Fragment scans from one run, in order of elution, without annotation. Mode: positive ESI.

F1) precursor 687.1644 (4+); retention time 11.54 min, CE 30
mz,intensity
193.050,652
199.125,103
221.139,207
237.076,999
238.079,132
243.152,72
281.102,342
325.129,210
369.155,111
682.659,144
682.909,193
683.160,119
687.166,267
831.517,69

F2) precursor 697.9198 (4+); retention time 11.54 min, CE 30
mz,intensity
193.050,621
199.125,111
221.139,207
237.076,999
238.079,136
281.102,270
325.129,147
369.155,107
693.664,130
693.915,193
694.166,153
694.417,93
697.923,224
846.196,86

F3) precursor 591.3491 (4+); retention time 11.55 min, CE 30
mz,intensity
175.097,105
176.076,151
177.112,640
193.050,999
194.053,101
198.089,113
199.125,204
221.139,388
237.076,854
238.079,123
281.102,429
325.129,287
343.166,266
369.155,174

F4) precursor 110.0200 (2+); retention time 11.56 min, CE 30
mz,intensity
58.732,123
59.970,121
67.814,999
67.818,374
69.741,146
97.422,291
97.428,323
173.529,132

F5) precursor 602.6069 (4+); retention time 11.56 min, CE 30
mz,intensity
176.076,173
177.112,697
193.050,984
194.053,112
198.089,107
199.126,183
221.139,375
237.076,999
238.080,141
243.152,118
265.165,105
281.102,436
325.128,261
369.155,166

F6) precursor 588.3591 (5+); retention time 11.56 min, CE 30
mz,intensity
221.139,329
237.076,999
238.079,121
243.152,103
265.164,93
281.102,359
325.129,249
355.263,720
356.267,135
369.155,169
373.274,559
374.278,112
391.285,91
464.134,281

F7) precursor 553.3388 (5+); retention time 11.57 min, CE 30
mz,intensity
193.050,999
194.053,200
198.089,210
199.125,278
221.139,443
237.076,980
238.079,272
281.102,673
325.129,507
369.155,282
386.095,404
413.181,181
430.122,666
518.174,498

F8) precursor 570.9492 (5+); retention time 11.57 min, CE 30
mz,intensity
198.089,195
199.125,359
221.139,567
229.652,132
237.076,999
238.079,128
243.152,192
281.102,758
283.175,121
325.129,519
355.263,739
369.155,351
373.274,530
413.181,193

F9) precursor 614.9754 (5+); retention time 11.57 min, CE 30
mz,intensity
221.139,283
237.076,999
238.079,124
243.152,96
265.165,79
281.102,296
283.175,62
325.129,207
369.155,146
413.181,72
611.371,62
611.572,94
611.772,85
764.214,69

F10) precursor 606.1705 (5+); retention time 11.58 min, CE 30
mz,intensity
221.139,396
237.076,999
238.079,133
243.152,143
265.165,101
281.102,483
283.176,81
325.129,320
369.155,226
413.181,97
599.360,111
602.564,71
602.767,151
602.966,103

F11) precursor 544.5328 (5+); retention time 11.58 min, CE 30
mz,intensity
190.120,104
193.050,999
198.089,211
199.125,348
221.139,514
237.076,732
243.152,158
265.164,136
281.102,690
283.175,109
325.129,606
369.155,335
413.181,217
457.207,104

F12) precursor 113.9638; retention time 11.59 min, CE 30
mz,intensity
50.571,171
58.345,180
67.855,999
67.859,582
69.099,177
91.024,180
97.425,919
98.320,174

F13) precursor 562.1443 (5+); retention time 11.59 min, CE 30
mz,intensity
193.050,999
198.089,186
199.126,294
220.103,110
221.139,534
237.076,982
238.079,106
243.151,191
265.164,125
281.102,676
283.176,131
325.129,467
369.155,313
413.180,175

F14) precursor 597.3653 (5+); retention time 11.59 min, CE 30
mz,intensity
220.102,71
221.139,409
237.076,999
238.079,159
243.152,132
265.165,118
281.102,467
282.106,73
283.175,88
309.191,65
325.129,326
369.155,220
386.097,79
413.181,125

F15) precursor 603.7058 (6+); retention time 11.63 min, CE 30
mz,intensity
251.665,119
263.092,113
265.165,304
281.103,999
282.106,165
283.175,175
309.192,157
325.129,726
326.133,121
327.202,157
353.218,109
369.155,489
413.181,243
457.208,115

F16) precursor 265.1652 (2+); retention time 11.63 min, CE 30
mz,intensity
67.790,999
67.794,590
85.248,150
89.060,391
95.086,205
97.425,903
103.067,160
108.047,163
285.928,230
301.792,168
511.951,164

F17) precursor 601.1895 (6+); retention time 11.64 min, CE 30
mz,intensity
251.665,17
265.165,29
281.102,106
282.106,19
283.176,20
299.140,17
309.192,18
325.129,74
326.134,14
327.201,15
353.217,16
369.155,51
413.181,24
601.190,999

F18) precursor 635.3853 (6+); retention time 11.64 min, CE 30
mz,intensity
263.092,119
265.165,298
273.679,121
281.103,999
283.175,202
307.119,121
309.191,166
325.129,646
327.201,134
353.218,128
369.155,410
413.181,210
632.549,150
635.388,429

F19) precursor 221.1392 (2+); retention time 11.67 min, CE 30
mz,intensity
57.070,593
73.029,934
89.060,999
107.086,588
111.081,717
119.049,528
121.065,677
133.101,559
137.096,671
161.133,660
163.111,651
175.148,800
193.158,640
198.978,602

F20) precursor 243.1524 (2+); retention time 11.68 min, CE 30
mz,intensity
58.042,599
67.203,522
73.029,999
77.152,621
81.070,662
81.516,580
89.060,957
100.269,517
110.031,520
130.673,579
155.939,548
214.058,627
304.820,603
354.635,650

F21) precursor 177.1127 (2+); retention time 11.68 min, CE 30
mz,intensity
70.281,87
70.333,82
88.022,564
97.425,84
107.085,102
121.101,268
128.951,155
129.778,83
135.117,81
146.962,219
148.977,81
149.023,999
153.938,107
330.003,81

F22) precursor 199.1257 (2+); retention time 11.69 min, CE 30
mz,intensity
55.055,201
68.337,289
68.341,272
69.070,801
74.097,225
83.086,176
97.423,270
111.117,618
128.951,447
130.966,404
146.961,523
148.977,999
171.993,195
176.959,609

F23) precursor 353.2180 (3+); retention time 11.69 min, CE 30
mz,intensity
95.086,372
101.060,382
145.101,395
157.101,468
197.132,579
225.164,693
235.148,429
245.153,654
253.159,361
259.170,436
271.169,999
299.201,415
317.226,412
335.238,898

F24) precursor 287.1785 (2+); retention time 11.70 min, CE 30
mz,intensity
70.056,154
70.155,106
81.026,112
95.220,104
97.425,104
137.059,179
156.449,111
167.985,109
203.070,999
203.494,136
226.893,170
230.455,119
282.882,128
487.052,146

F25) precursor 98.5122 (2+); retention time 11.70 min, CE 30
mz,intensity
56.943,150
57.935,415
68.270,402
70.066,133
72.938,402
79.055,349
81.070,999
87.004,394
88.004,107
90.948,183
98.512,235
113.964,313
115.964,109
131.974,199

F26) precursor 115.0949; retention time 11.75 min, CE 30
mz,intensity
68.730,928
70.318,866
70.894,828
105.639,949
110.052,865
111.550,881
112.501,999

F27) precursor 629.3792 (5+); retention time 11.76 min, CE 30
mz,intensity
221.139,904
237.076,717
243.152,358
265.165,244
281.103,999
282.106,170
283.175,185
325.129,706
325.253,214
369.156,402
381.316,167
413.181,244
575.358,197
629.375,182

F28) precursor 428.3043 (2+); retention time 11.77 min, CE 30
mz,intensity
87.044,275
89.060,999
90.055,132
110.036,238
117.091,517
133.086,612
149.023,175
175.133,129
177.112,205
193.050,348
237.076,204
385.092,154
415.253,148
447.271,209

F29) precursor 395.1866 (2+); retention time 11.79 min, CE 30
mz,intensity
59.050,407
68.042,101
87.044,244
89.060,61
97.426,43
117.091,165
175.133,75
184.044,224
206.058,999
206.559,224
281.102,56
303.116,179
303.616,65
385.093,44

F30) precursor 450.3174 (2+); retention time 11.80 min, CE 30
mz,intensity
73.029,195
87.044,331
88.023,79
89.060,999
110.036,217
117.091,508
133.086,566
175.133,131
177.112,270
193.050,101
221.139,114
592.388,77
650.431,138
708.478,86

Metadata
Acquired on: Thermo Scientific Q Exactive Plus
Accession: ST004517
